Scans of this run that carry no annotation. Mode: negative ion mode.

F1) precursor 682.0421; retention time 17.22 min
- Strong (> 40 %): 61.004	213.014	453.032	682.045
- Medium (10–40 %): 108.010	366.682

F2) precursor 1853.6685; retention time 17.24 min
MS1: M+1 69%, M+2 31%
- Strong (> 40 %): 217.202	539.448	557.458
- Medium (10–40 %): 385.284	495.457	548.023

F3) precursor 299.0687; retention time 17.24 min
- Strong (> 40 %): 257.021	278.984	299.068
- Medium (10–40 %): 213.014
- Weak (≤ 10 %): 61.005	61.008	122.879	217.174	217.199	232.983	238.993	253.254

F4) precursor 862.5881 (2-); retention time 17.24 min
- Strong (> 40 %): 61.005	213.015
- Medium (10–40 %): 136.780	141.484

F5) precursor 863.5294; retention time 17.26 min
- Strong (> 40 %): 61.015	213.014	604.586	604.699	713.171
- Medium (10–40 %): 100.884	119.116	194.166	234.784

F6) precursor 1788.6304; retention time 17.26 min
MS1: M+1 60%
- Strong (> 40 %): 130.870	139.153	179.457	194.765	197.575	221.708	346.518	497.473	508.030	541.464	542.469	713.357

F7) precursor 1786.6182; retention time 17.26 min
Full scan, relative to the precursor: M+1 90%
- Strong (> 40 %): 275.076	281.709	388.421	541.459	713.360	774.240	804.630	1307.951

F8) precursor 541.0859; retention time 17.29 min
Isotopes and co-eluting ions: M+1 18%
- Strong (> 40 %): 213.014	497.095
- Medium (10–40 %): 216.029
- Weak (≤ 10 %): 50.989	81.952	86.988	144.964	195.023	250.926	257.002	533.853

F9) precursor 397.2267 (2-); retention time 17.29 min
- Strong (> 40 %): 397.227
- Medium (10–40 %): 60.751	63.845	96.959	216.668	250.630	376.987
- Weak (≤ 10 %): 64.811	67.674	69.066	73.594	91.209	240.350	267.779

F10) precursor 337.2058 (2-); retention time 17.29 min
- Strong (> 40 %): 337.206
- Medium (10–40 %): 96.959	214.924	316.979
- Weak (≤ 10 %): 59.628	60.961	60.964	65.267	74.565	86.845	88.606	137.677	266.986

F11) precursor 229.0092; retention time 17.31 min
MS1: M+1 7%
- Strong (> 40 %): 229.009

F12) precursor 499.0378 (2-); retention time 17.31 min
- Strong (> 40 %): 215.288	453.033
- Medium (10–40 %): 57.073	61.006	63.667	83.886	158.904	213.016	215.260	458.998

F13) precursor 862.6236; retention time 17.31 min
- Strong (> 40 %): 61.003	61.006	79.087	213.014	343.661	850.815
- Medium (10–40 %): 122.023

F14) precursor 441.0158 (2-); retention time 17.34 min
- Strong (> 40 %): 441.017
- Medium (10–40 %): 60.737	96.959	216.888
- Weak (≤ 10 %): 50.259	54.088	54.472	55.011	115.267	165.713	221.312	276.019	380.985

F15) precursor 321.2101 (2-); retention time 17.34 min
- Strong (> 40 %): 96.959	321.210
- Weak (≤ 10 %): 61.008	61.367	110.083	165.405	192.073	204.370	232.023	252.987	254.987	270.700	280.984	300.991

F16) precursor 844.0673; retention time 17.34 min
- Strong (> 40 %): 61.005	608.368	703.710	768.795
- Medium (10–40 %): 127.842

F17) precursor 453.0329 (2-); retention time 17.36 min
- Strong (> 40 %): 213.014	453.034
- Medium (10–40 %): 61.008	112.985	143.010	302.189
- Weak (≤ 10 %): 51.136	53.039	125.553	158.273	166.282

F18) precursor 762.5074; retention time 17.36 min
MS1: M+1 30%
- Strong (> 40 %): 61.008	137.916	302.238	444.931	698.756	706.618

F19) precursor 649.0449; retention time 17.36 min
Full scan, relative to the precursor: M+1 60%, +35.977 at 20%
- Strong (> 40 %): 649.043
- Medium (10–40 %): 61.003	61.006	146.144	270.041	291.873	435.024

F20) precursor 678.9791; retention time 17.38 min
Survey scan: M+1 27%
- Strong (> 40 %): 166.992
- Medium (10–40 %): 314.985
- Weak (≤ 10 %): 61.009	292.085	302.238	338.390	678.978

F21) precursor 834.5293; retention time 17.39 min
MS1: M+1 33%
- Strong (> 40 %): 61.014	61.017	283.269
- Medium (10–40 %): 82.175

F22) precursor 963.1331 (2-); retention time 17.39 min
- Strong (> 40 %): 210.016	227.201	302.189	849.026
- Medium (10–40 %): 323.041	501.976	660.433	874.079	896.055	999.581

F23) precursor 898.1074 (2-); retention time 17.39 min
- Strong (> 40 %): 227.202
- Medium (10–40 %): 131.102	166.822	223.061	228.470	252.099	307.799	757.005	930.995	1047.234	1109.201

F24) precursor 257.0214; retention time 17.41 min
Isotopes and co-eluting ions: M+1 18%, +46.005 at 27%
- Strong (> 40 %): 213.014
- Medium (10–40 %): 61.014	61.017	92.995	157.056	216.989	228.989	239.167

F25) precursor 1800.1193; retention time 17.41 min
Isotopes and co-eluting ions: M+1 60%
- Strong (> 40 %): 143.467	229.010	312.567

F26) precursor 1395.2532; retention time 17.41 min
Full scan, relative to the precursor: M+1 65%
- Strong (> 40 %): 231.201	708.890	948.799	1285.708

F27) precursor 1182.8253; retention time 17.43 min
- Strong (> 40 %): 216.649
- Medium (10–40 %): 110.350	113.862	151.358	302.197	740.980

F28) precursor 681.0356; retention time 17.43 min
- Strong (> 40 %): 55.058	61.017	108.030	109.883	187.930	302.181	310.009	548.894	614.408	681.030

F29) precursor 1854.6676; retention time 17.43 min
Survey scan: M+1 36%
- Strong (> 40 %): 217.196
- Medium (10–40 %): 164.432	173.241	286.126	303.911	338.222	556.283	761.405	769.222	924.655

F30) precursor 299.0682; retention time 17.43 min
- Strong (> 40 %): 257.022	278.985	299.070
- Medium (10–40 %): 217.191	232.984
- Weak (≤ 10 %): 127.114	190.994	213.014	257.243	258.998

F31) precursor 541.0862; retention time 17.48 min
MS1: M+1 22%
- Strong (> 40 %): 213.014	497.096
- Weak (≤ 10 %): 129.050	179.937	194.776	195.023	213.035	217.009	217.033	257.004	268.733	355.926

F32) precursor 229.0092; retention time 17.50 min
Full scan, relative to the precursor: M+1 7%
- Strong (> 40 %): 229.009

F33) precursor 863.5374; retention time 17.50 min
- Strong (> 40 %): 61.003	61.007	187.119	213.014	261.109	309.733	529.312	757.960
- Medium (10–40 %): 119.982

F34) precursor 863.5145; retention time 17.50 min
- Strong (> 40 %): 61.007	213.014	268.997	464.215	632.301	642.343

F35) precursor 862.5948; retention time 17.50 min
- Strong (> 40 %): 61.005	86.983	213.015	380.917	774.430

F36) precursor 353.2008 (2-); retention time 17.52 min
- Strong (> 40 %): 353.201
- Medium (10–40 %): 96.959
- Weak (≤ 10 %): 53.303	61.007	78.325	79.956	89.109	229.831	229.875	264.020	266.987	296.826	302.234	312.991	332.980

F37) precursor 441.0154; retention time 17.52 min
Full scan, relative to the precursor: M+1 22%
- Strong (> 40 %): 441.018
- Medium (10–40 %): 61.006	96.959	302.233
- Weak (≤ 10 %): 162.056	416.079

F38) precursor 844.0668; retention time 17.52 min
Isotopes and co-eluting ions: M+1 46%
- Strong (> 40 %): 61.003	93.181	95.805	169.039	268.676

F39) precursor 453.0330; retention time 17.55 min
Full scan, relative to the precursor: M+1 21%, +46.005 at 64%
- Strong (> 40 %): 112.985	213.014	453.034
- Medium (10–40 %): 61.007	143.011
- Weak (≤ 10 %): 61.004	83.050	88.901	163.015	239.009

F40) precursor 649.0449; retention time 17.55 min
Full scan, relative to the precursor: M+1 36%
- Strong (> 40 %): 649.046
- Medium (10–40 %): 52.050	61.009	72.097	173.226	435.021	573.256

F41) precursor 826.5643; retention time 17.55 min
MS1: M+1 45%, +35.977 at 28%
- Strong (> 40 %): 61.005	135.056	522.627	719.369

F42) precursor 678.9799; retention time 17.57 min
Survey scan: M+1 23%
- Strong (> 40 %): 166.992
- Medium (10–40 %): 314.988	678.977
- Weak (≤ 10 %): 61.008	61.011	124.021	167.028	429.760	560.052	634.769

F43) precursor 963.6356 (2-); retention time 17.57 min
- Strong (> 40 %): 210.017	227.201	849.035	849.532
- Medium (10–40 %): 142.439	302.192	435.707	704.010	1567.656

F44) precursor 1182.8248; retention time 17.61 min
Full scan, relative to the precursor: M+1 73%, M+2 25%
- Strong (> 40 %): 291.182	319.393	360.869	361.906

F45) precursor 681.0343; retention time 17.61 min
- Strong (> 40 %): 51.991	54.027	54.030	86.068	187.865	213.015	317.181	433.407	459.135	585.721	666.439

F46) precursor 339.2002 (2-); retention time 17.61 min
- Strong (> 40 %): 339.200
- Medium (10–40 %): 216.638
- Weak (≤ 10 %): 60.750	81.878	84.447	101.311	106.187	106.714	117.145	169.319	183.012	217.849	226.563	298.992

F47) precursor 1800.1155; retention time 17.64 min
- Strong (> 40 %): 198.366	346.150	432.220	510.763	713.203	743.869	1508.854	1800.101

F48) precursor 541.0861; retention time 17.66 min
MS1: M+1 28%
- Strong (> 40 %): 213.014	497.096
- Medium (10–40 %): 217.023
- Weak (≤ 10 %): 113.981	195.022	257.005	424.235	424.393	497.178

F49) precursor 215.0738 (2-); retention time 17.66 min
- Strong (> 40 %): 166.992	194.987	218.932
- Medium (10–40 %): 57.404	84.504	101.890	118.627	128.995	195.006

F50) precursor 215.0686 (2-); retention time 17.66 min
- Strong (> 40 %): 166.992	194.987	218.929
- Medium (10–40 %): 59.672	64.203	65.559	71.148	84.947	103.481	115.806	128.994	155.768	158.615	195.006	197.118	218.909

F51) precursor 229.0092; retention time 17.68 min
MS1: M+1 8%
- Strong (> 40 %): 229.009

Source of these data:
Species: Mus musculus
MS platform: Thermo Q Exactive HF-X Orbitrap
Extract: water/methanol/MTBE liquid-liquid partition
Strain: C57BL/6J
Method: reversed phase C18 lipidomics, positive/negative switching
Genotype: wild type
Material: liver
Sample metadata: experimental factor(s): p53 +/+
Project: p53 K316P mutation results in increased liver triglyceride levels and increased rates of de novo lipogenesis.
